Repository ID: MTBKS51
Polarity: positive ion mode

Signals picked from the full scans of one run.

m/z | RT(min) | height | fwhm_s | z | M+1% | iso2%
481.421 | 16.91 | 1.3e2 | 12 | - | - | -
702.535 | 16.91 | 1.3e2 | 8 | 1 | 57 | -
648.632 | 16.91 | 1.2e2 | 3 | - | - | -
596.596 | 16.91 | 1.1e2 | 6 | - | - | -
273.165 | 16.91 | 1.0e2 | 39 | - | - | -
429.308 | 16.91 | 8.9e1 | 10 | - | - | -
667.543 | 16.91 | 8.4e1 | 12 | - | - | -
706.699 | 16.91 | 5.0e1 | 11 | - | - | -
622.609 | 16.92 | 1.4e2 | 5 | - | - | -
493.432 | 16.92 | 1.3e2 | 7 | - | - | -
425.371 | 16.92 | 1.1e2 | 12 | - | - | -
539.516 | 16.92 | 1.0e2 | 4 | - | - | -
715.597 | 16.92 | 5.7e1 | 3 | - | - | -
368.298 | 16.92 | 5.5e1 | 7 | - | - | -
755.616 | 16.92 | 5.5e1 | 5 | - | - | -
431.327 | 16.92 | 5.3e1 | 3 | - | - | -
413.374 | 16.92 | 5.2e1 | 9 | - | - | -
215.123 | 16.92 | 3.5e1 | 4 | - | - | -
541.446 | 16.93 | 1.2e2 | 4 | - | - | -
540.435 | 16.93 | 9.8e1 | 19 | - | - | -
723.593 | 16.93 | 6.3e1 | 5 | - | - | -
491.412 | 16.94 | 1.5e2 | 8 | - | - | -
620.597 | 16.94 | 1.4e2 | 3 | - | - | -
660.623 | 16.94 | 1.1e2 | 11 | - | - | -
367.304 | 16.94 | 8.2e1 | 12 | - | - | -
500.407 | 16.94 | 7.9e1 | 10 | - | - | -
569.574 | 16.94 | 5.4e1 | 14 | - | - | -
909.722 | 16.94 | 3.9e1 | 3 | - | - | -
864.252 | 16.94 | 3.8e1 | 2 | - | - | -
438.375 | 16.95 | 1.3e2 | 6 | - | - | -
494.443 | 16.95 | 1.2e2 | 4 | - | - | -
636.630 | 16.95 | 1.2e2 | 7 | - | - | -
850.248 | 16.95 | 1.0e2 | 7 | - | - | -
565.545 | 16.95 | 9.8e1 | 6 | - | - | -
851.248 | 16.95 | 9.0e1 | 4 | 1 | 79 | 63
683.546 | 16.95 | 8.1e1 | 4 | - | - | -
669.553 | 16.95 | 8.1e1 | 5 | - | - | -
790.595 | 16.95 | 6.7e1 | 9 | - | - | -
707.503 | 16.95 | 6.6e1 | 6 | - | - | -
509.369 | 16.95 | 4.3e1 | 4 | - | - | -
